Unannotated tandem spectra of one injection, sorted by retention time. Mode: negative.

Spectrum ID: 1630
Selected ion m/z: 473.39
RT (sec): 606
{473.39, 100%} / {473.30, 13%}
{473.29, 10%} / {457.36, 10%}

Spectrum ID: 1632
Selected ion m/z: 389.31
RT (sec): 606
{329.29, 100%}

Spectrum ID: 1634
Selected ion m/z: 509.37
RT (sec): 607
{433.26, 100%}

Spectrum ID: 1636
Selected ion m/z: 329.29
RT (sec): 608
{329.29, 100%} / {314.26, 6%}
{313.26, 12%} / {311.28, 14%}
{284.27, 3%} / {283.26, 9%}

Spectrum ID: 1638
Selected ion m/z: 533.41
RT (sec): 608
{533.35, 10%} / {475.39, 15%}
{474.39, 33%} / {473.39, 100%}

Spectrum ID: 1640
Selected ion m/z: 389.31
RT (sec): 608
{329.29, 100%}

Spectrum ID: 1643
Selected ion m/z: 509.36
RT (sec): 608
{509.25, 100%}

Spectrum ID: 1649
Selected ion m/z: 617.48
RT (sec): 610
{617.48, 56%} / {602.46, 79%}
{601.45, 97%} / {533.38, 18%}
{532.38, 38%} / {531.37, 100%}
{364.19, 33%} / {363.18, 74%}
{283.27, 16%}

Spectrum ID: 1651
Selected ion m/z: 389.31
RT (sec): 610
{353.21, 50%} / {329.29, 100%}

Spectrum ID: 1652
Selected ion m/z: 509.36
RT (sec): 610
{509.26, 100%}

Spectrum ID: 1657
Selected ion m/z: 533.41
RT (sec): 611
{533.36, 11%} / {533.34, 5%}
{475.39, 7%} / {474.39, 28%}
{473.39, 100%}

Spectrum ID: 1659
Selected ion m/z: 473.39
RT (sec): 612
{473.39, 100%}

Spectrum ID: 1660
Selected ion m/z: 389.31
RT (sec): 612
{329.28, 100%}

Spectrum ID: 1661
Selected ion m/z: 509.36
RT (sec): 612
{401.33, 97%} / {165.07, 100%}

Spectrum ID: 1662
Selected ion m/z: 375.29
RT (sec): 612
{124.99, 100%}

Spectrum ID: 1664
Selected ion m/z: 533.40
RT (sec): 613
{533.35, 8%} / {475.39, 6%}
{474.39, 44%} / {473.39, 100%}
{220.09, 3%} / {126.90, 7%}

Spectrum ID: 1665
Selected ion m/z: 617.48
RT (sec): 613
{617.48, 50%} / {603.46, 17%}
{601.45, 74%} / {566.31, 11%}
{533.37, 16%} / {532.37, 29%}
{531.38, 65%} / {364.18, 17%}
{363.19, 100%} / {303.18, 11%}
{283.26, 14%} / {126.90, 13%}

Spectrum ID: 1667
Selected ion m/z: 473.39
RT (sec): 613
{473.39, 100%} / {255.24, 9%}

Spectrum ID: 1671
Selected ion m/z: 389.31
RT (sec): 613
{329.29, 100%}

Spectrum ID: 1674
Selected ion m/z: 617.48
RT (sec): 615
{617.48, 24%} / {602.46, 24%}
{601.45, 76%} / {533.37, 16%}
{532.38, 36%} / {531.37, 100%}
{365.19, 13%} / {364.19, 30%}
{363.18, 87%} / {179.58, 13%}
{126.90, 16%}

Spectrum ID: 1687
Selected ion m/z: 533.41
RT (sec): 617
{533.36, 5%} / {475.39, 9%}
{474.39, 31%} / {473.39, 100%}
{457.36, 3%}

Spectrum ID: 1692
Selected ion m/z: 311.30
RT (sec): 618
{311.30, 100%} / {265.25, 19%}

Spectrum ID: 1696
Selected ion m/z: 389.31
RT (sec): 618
{329.29, 100%}

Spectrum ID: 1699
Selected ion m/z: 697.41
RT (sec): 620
{697.40, 100%} / {649.18, 24%}
{621.40, 19%} / {367.35, 18%}
{170.05, 19%} / {126.91, 16%}

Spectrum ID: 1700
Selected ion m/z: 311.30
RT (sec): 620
{311.30, 100%} / {310.28, 31%}

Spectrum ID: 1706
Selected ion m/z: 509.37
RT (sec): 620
{433.27, 92%} / {363.19, 100%}

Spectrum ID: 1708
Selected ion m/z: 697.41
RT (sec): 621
{697.41, 100%} / {678.44, 25%}
{368.36, 29%} / {367.36, 83%}
{312.29, 52%} / {236.06, 49%}
{126.90, 27%}

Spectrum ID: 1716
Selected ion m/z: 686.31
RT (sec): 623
{642.57, 16%} / {641.58, 100%}
{312.29, 24%} / {133.99, 15%}

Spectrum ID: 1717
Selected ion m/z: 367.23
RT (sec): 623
{367.36, 100%} / {367.23, 58%}
{305.19, 31%} / {157.00, 21%}
{155.99, 31%} / {108.02, 22%}

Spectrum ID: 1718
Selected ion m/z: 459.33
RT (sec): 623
{459.33, 100%}

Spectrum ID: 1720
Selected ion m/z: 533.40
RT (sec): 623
{533.35, 13%} / {475.39, 16%}
{474.45, 4%} / {474.39, 42%}
{473.39, 100%} / {126.90, 6%}

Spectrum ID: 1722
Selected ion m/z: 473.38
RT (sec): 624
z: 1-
{473.39, 100%} / {473.29, 10%}
{457.36, 8%} / {387.28, 20%}
{219.09, 28%}

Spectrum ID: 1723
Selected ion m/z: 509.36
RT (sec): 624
{509.26, 95%} / {363.19, 100%}

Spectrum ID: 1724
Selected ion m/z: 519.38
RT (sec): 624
{519.38, 5%} / {517.37, 4%}
{475.38, 14%} / {474.39, 33%}
{473.39, 100%} / {459.33, 12%}
{443.35, 5%} / {424.42, 8%}
{423.42, 6%} / {189.10, 5%}

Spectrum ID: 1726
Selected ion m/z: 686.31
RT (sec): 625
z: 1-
{642.57, 25%} / {641.57, 100%}
{312.29, 20%} / {126.91, 39%}

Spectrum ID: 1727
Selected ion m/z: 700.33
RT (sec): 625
{642.58, 54%} / {641.57, 100%}
{496.28, 12%} / {456.27, 11%}
{367.35, 8%} / {313.29, 9%}
{312.29, 43%} / {310.31, 10%}
{227.20, 10%} / {173.61, 8%}

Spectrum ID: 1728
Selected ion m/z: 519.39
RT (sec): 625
{475.38, 15%} / {474.44, 5%}
{474.39, 28%} / {473.39, 100%}
{459.33, 9%} / {194.12, 5%}

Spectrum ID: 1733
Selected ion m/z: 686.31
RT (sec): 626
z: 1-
{642.59, 24%} / {642.56, 20%}
{641.58, 100%} / {610.39, 14%}
{516.28, 14%} / {496.28, 18%}
{312.29, 30%} / {126.90, 16%}

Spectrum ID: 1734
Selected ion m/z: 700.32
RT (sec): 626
{642.58, 25%} / {641.57, 100%}
{561.28, 4%} / {516.28, 5%}
{396.25, 5%} / {367.36, 4%}
{313.29, 11%} / {312.29, 43%}
{305.01, 5%}

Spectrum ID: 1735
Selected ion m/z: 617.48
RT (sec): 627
{617.49, 24%} / {602.46, 24%}
{601.45, 96%} / {533.36, 14%}
{532.37, 32%} / {531.37, 82%}
{364.18, 15%} / {363.18, 100%}

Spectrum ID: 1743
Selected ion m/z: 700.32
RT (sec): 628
{655.56, 5%} / {643.62, 5%}
{643.57, 8%} / {642.57, 49%}
{641.57, 100%} / {542.27, 5%}
{516.29, 20%} / {496.28, 5%}
{476.28, 6%} / {405.03, 6%}
{367.36, 8%} / {313.30, 12%}
{312.29, 57%} / {254.30, 6%}
{126.91, 8%}

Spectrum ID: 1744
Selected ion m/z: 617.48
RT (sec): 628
{617.49, 19%} / {617.47, 19%}
{602.45, 42%} / {601.45, 71%}
{535.35, 11%} / {533.38, 13%}
{532.38, 36%} / {531.37, 75%}
{381.22, 15%} / {364.19, 17%}
{363.19, 100%}

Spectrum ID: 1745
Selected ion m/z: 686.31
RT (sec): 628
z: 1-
{642.57, 14%} / {641.57, 100%}
{312.29, 32%} / {220.15, 15%}

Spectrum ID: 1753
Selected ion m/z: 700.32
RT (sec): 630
{698.41, 5%} / {643.57, 5%}
{642.58, 23%} / {641.57, 100%}
{516.29, 8%} / {476.28, 7%}
{456.27, 8%} / {313.29, 14%}
{312.29, 36%} / {312.27, 4%}
{232.92, 5%} / {227.20, 4%}

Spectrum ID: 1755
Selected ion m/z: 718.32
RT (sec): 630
{716.60, 9%} / {313.30, 11%}
{312.29, 100%}

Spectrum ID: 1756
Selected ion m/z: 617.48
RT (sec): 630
{617.48, 45%} / {602.45, 40%}
{601.45, 90%} / {533.38, 12%}
{532.38, 22%} / {531.37, 100%}
{365.19, 11%} / {364.19, 10%}
{363.19, 54%}

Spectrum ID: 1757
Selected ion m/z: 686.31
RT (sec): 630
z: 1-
{642.59, 14%} / {641.57, 100%}
{312.29, 27%}

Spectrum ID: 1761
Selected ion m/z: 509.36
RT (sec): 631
{509.05, 100%} / {363.19, 92%}

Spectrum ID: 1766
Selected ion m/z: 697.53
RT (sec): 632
{697.41, 100%} / {641.57, 64%}
{367.36, 74%} / {366.29, 61%}
{333.07, 54%}

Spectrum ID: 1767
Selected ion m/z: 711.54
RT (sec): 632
{711.42, 53%} / {297.24, 100%}
{126.90, 55%}

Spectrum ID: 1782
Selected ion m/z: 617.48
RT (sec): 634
{617.48, 54%} / {603.45, 19%}
{602.45, 67%} / {601.45, 66%}
{545.79, 13%} / {532.37, 48%}
{531.37, 100%} / {364.19, 47%}
{363.19, 89%}

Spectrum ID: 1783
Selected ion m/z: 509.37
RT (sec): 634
{509.27, 58%} / {364.18, 100%}

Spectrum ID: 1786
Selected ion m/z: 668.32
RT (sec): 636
{533.35, 100%}

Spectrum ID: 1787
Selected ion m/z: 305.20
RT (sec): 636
{305.20, 91%} / {289.17, 46%}
{220.09, 29%} / {219.09, 100%}

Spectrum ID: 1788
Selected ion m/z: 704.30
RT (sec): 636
{644.58, 35%} / {643.58, 41%}
{643.56, 23%} / {642.58, 100%}
{642.55, 8%} / {641.58, 11%}
{380.21, 8%} / {255.25, 9%}

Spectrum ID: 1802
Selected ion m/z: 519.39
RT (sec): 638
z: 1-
{519.38, 5%} / {475.39, 8%}
{474.39, 26%} / {473.39, 100%}
{387.28, 5%} / {219.09, 5%}

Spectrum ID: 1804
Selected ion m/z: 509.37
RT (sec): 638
{363.19, 100%}

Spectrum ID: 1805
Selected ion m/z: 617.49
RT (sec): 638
{617.48, 29%} / {603.46, 13%}
{602.46, 59%} / {601.45, 82%}
{532.38, 37%} / {531.37, 73%}
{365.18, 14%} / {364.19, 33%}
{363.19, 100%}

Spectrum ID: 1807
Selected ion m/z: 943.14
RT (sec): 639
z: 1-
{943.14, 100%} / {941.18, 6%}
{941.14, 33%} / {529.46, 5%}
{414.68, 5%} / {413.68, 16%}
{411.68, 9%} / {240.83, 7%}
{126.91, 13%}

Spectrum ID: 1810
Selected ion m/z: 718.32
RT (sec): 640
{718.61, 10%} / {716.59, 15%}
{685.41, 10%} / {328.29, 11%}
{313.30, 12%} / {312.29, 100%}
{126.91, 10%}

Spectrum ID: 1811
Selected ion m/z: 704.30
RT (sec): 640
{645.59, 8%} / {644.57, 8%}
{643.58, 39%} / {642.90, 9%}
{642.58, 100%} / {641.58, 24%}
{312.29, 10%} / {255.24, 10%}

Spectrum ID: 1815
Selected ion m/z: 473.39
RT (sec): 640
{473.39, 100%} / {219.09, 15%}

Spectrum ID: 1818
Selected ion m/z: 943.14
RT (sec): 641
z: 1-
{943.19, 3%} / {943.14, 100%}
{941.14, 50%} / {940.15, 2%}
{863.21, 2%} / {861.22, 3%}
{529.47, 2%} / {415.67, 7%}
{414.69, 4%} / {413.68, 20%}
{411.68, 13%} / {332.74, 4%}
{331.75, 2%} / {240.83, 8%}
{238.83, 3%} / {126.91, 5%}

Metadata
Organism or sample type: Asparagopsis taxiformis
Acquired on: Bruker timsTOF
Study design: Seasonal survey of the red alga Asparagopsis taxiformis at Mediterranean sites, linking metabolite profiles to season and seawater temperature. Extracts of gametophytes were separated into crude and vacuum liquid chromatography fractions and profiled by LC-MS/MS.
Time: Winter
Sampling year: 2023
Material: gametophyte thalli
This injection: site: Bat galim
Study: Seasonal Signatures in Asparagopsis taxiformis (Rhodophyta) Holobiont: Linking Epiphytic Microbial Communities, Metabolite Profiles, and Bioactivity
